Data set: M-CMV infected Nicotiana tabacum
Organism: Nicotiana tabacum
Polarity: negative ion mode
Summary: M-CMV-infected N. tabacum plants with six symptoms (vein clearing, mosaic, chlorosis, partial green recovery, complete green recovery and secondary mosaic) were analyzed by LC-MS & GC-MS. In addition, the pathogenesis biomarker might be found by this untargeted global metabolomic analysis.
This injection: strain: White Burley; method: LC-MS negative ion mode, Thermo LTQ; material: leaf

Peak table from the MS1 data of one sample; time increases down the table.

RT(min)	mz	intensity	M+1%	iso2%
4.74	666.5	8.2e2	-	-
4.74	391.0	8.0e2	-	-
4.74	413.1	7.3e2	-	-
4.74	455.5	5.1e2	-	-
4.75	341.3	2.5e3	-	-
4.75	567.4	2.5e3	-	-
4.75	270.3	2.4e3	-	-
4.75	568.4	2.0e3	-	-
4.75	395.3	1.5e3	-	-
4.75	399.0	1.3e3	-	-
4.75	635.0	1.1e3	-	-
4.75	473.0	1.1e3	-	-
4.75	631.2	9.5e2	47	-
4.75	479.2	8.7e2	-	-
4.75	501.3	7.8e2	-	-
4.75	421.1	7.4e2	-	-
4.75	567.0	7.4e2	-	-
4.75	701.7	6.9e2	-	-
4.75	502.4	6.2e2	-	-
4.75	653.3	6.0e2	-	-
4.75	723.4	5.5e2	-	-
4.75	739.4	5.3e2	-	-
4.75	639.4	5.3e2	-	-
4.76	569.1	4.7e3	19	11
4.76	329.2	4.2e3	19	-
4.76	128.1	1.4e3	-	-
4.76	326.6	8.5e2	-	-
4.76	400.1	7.4e2	-	-
4.76	759.1	6.2e2	-	-
4.76	672.2	5.7e2	-	-
4.76	671.0	5.3e2	-	-
4.76	328.4	1.6e3	-	-
4.76	609.1	1.5e3	52	-
4.76	116.1	1.3e3	-	-
4.76	470.5	6.0e2	-	-
4.76	440.2	5.8e2	-	-
4.76	675.4	5.6e2	-	-
4.76	669.3	5.4e2	-	-
4.77	327.3	2.9e3	-	-
4.77	376.5	1.1e3	-	-
4.77	602.9	6.7e2	-	-
4.77	194.2	6.4e2	-	-
4.77	224.2	5.7e2	-	-
4.78	585.3	1.6e3	-	-
4.78	518.9	7.0e2	-	-
4.78	409.4	5.8e2	-	-
4.79	499.7	5.4e2	-	-
4.80	142.2	1.1e3	-	-
4.80	729.1	6.3e2	73	-
4.80	664.9	5.9e2	-	-
4.80	346.3	5.4e2	-	-
4.80	708.4	5.3e2	-	-
4.81	423.3	1.5e3	-	-
4.81	561.4	1.3e3	-	-
4.81	672.6	8.9e2	67	-
4.81	632.7	8.0e2	-	-
4.81	384.6	6.7e2	-	-
4.81	683.2	6.1e2	-	-
4.81	386.7	5.6e2	-	-
4.81	176.2	5.2e2	-	-
4.81	575.3	3.3e3	-	-
4.81	372.5	1.1e3	-	-
4.81	559.3	8.6e2	56	-
4.81	577.5	8.0e2	-	-
4.81	456.3	8.0e2	-	-
4.81	624.4	5.8e2	-	-
4.81	777.4	5.6e2	-	-
4.81	578.7	5.3e2	-	-
4.82	396.2	1.6e3	-	-
4.82	551.2	1.0e3	-	-
4.82	553.2	8.3e2	-	-
4.82	385.0	6.7e2	-	-
4.82	530.2	6.4e2	-	-
4.82	419.2	5.7e2	-	-
4.82	726.8	5.3e2	-	-
4.82	625.5	5.3e2	-	-
4.83	280.4	6.9e2	-	-
4.83	504.4	6.8e2	-	-
4.83	689.0	6.2e2	-	-
4.83	753.4	5.8e2	-	-
4.83	493.4	5.7e2	-	-
4.83	602.1	5.6e2	-	-
4.83	436.7	5.5e2	-	-
4.83	459.3	5.4e2	-	-
4.84	410.1	2.2e3	-	-
4.84	383.3	1.7e3	-	-
4.84	469.3	7.7e2	-	-
4.84	568.5	7.0e2	-	-
4.84	629.2	6.1e2	-	-
4.84	610.6	6.0e2	-	-
4.84	204.3	5.5e2	-	-
4.84	300.3	5.3e2	-	-
4.85	299.2	1.1e3	-	-
4.85	384.3	8.7e2	-	-
4.85	491.2	7.4e2	-	-
4.85	378.3	6.2e2	-	-
4.85	566.3	5.9e2	-	-
4.85	525.4	5.5e2	-	-
4.85	870.7	5.4e2	-	-
4.86	109.0	2.6e3	-	-
4.86	501.4	2.1e3	41	-
4.86	400.5	1.7e3	-	-
4.86	352.5	9.4e2	-	-
4.86	282.3	8.8e2	-	-
4.86	500.6	8.4e2	-	-
4.86	645.5	2.0e3	-	-
4.86	499.4	1.2e3	-	-
4.86	287.3	8.5e2	-	-
4.86	362.4	6.9e2	-	-
4.87	619.5	2.4e3	39	-
4.87	438.8	5.9e2	-	-
4.87	711.1	5.7e2	-	-
4.87	259.1	5.6e2	-	-
4.87	721.3	5.4e2	-	-
4.88	521.4	2.2e3	33	-
4.88	413.2	9.8e2	-	-
4.88	523.4	8.3e2	-	-
4.88	967.1	7.8e2	-	-
4.88	642.6	6.7e2	-	-
4.88	314.3	5.4e2	-	-
4.88	301.2	5.2e2	-	-
4.88	919.7	5.1e2	-	-
4.89	505.3	4.8e3	26	-
4.89	376.3	2.2e3	-	-
4.89	588.9	1.6e3	35	-
4.89	482.2	1.1e3	-	-
4.89	701.5	8.2e2	-	-
4.89	326.3	7.8e2	-	-
4.89	794.8	6.1e2	-	-
4.89	774.7	5.6e2	-	-
4.89	788.4	5.4e2	-	-
4.89	715.8	5.3e2	-	-
4.90	423.4	5.0e3	34	30
4.90	380.0	3.1e3	-	-
4.90	325.3	1.6e3	-	-
4.90	370.9	1.3e3	-	-
4.90	699.1	7.7e2	-	-
4.90	659.5	6.9e2	59	-
4.90	381.3	2.3e3	-	-
4.90	315.2	1.9e3	-	-
4.90	339.3	1.7e3	-	-
4.90	498.6	8.4e2	-	-
4.90	358.2	7.4e2	-	-
4.90	463.5	7.0e2	-	-
4.90	697.1	6.9e2	-	-
4.90	729.5	6.7e2	-	-
4.90	289.1	6.3e2	-	-
4.90	625.0	5.4e2	-	-
4.90	609.6	5.2e2	-	-
4.90	322.3	5.1e2	-	-
4.91	667.5	2.2e3	-	-
4.91	645.5	1.5e3	-	-
4.91	335.1	1.3e3	-	-
4.91	389.1	8.4e2	-	-
4.91	416.8	6.9e2	-	-
4.91	703.5	6.6e2	-	-
4.91	222.2	6.2e2	-	-
4.92	843.5	1.1e3	-	-
4.92	520.7	9.2e2	-	-
4.92	669.5	6.9e2	-	-
4.92	559.4	6.0e2	-	-
4.92	705.2	5.2e2	-	-
4.92	651.1	5.1e2	-	-
4.93	759.4	3.6e3	51	-
4.93	801.4	2.8e3	59	-
4.93	393.1	2.0e3	-	-
4.93	344.7	1.6e3	-	-
4.93	440.7	9.4e2	-	-
4.93	96.1	9.2e2	-	-
4.93	689.4	8.9e2	-	-
4.93	455.1	6.6e2	-	-
4.93	758.6	6.0e2	-	-
4.94	277.2	5.1e3	-	-
4.94	307.3	4.1e3	-	-
4.94	525.2	1.2e3	-	-
4.94	515.2	8.8e2	-	-
4.94	625.6	7.3e2	-	-
4.94	874.2	7.0e2	-	-
4.94	500.5	6.6e2	-	-
4.94	791.6	6.3e2	-	-
4.94	467.0	6.1e2	-	-
4.94	566.7	6.0e2	-	-
4.94	608.7	5.6e2	-	-
4.94	675.5	5.5e2	-	-
4.94	741.6	5.4e2	56	-
4.95	263.2	4.7e3	-	-
4.95	715.3	2.4e3	38	-
4.95	356.8	2.0e3	-	-
4.95	238.3	1.4e3	-	-
4.95	775.5	1.2e3	58	-
4.95	420.3	9.2e2	-	-
4.95	471.3	8.2e2	-	-
4.95	692.9	6.5e2	-	-
4.95	268.4	6.4e2	-	-
4.95	372.2	5.5e2	-	-
4.95	387.4	1.4e3	-	-
4.95	388.2	7.9e2	-	-
4.95	543.3	7.5e2	-	-
4.95	587.4	7.2e2	-	-
4.95	686.7	6.4e2	-	-
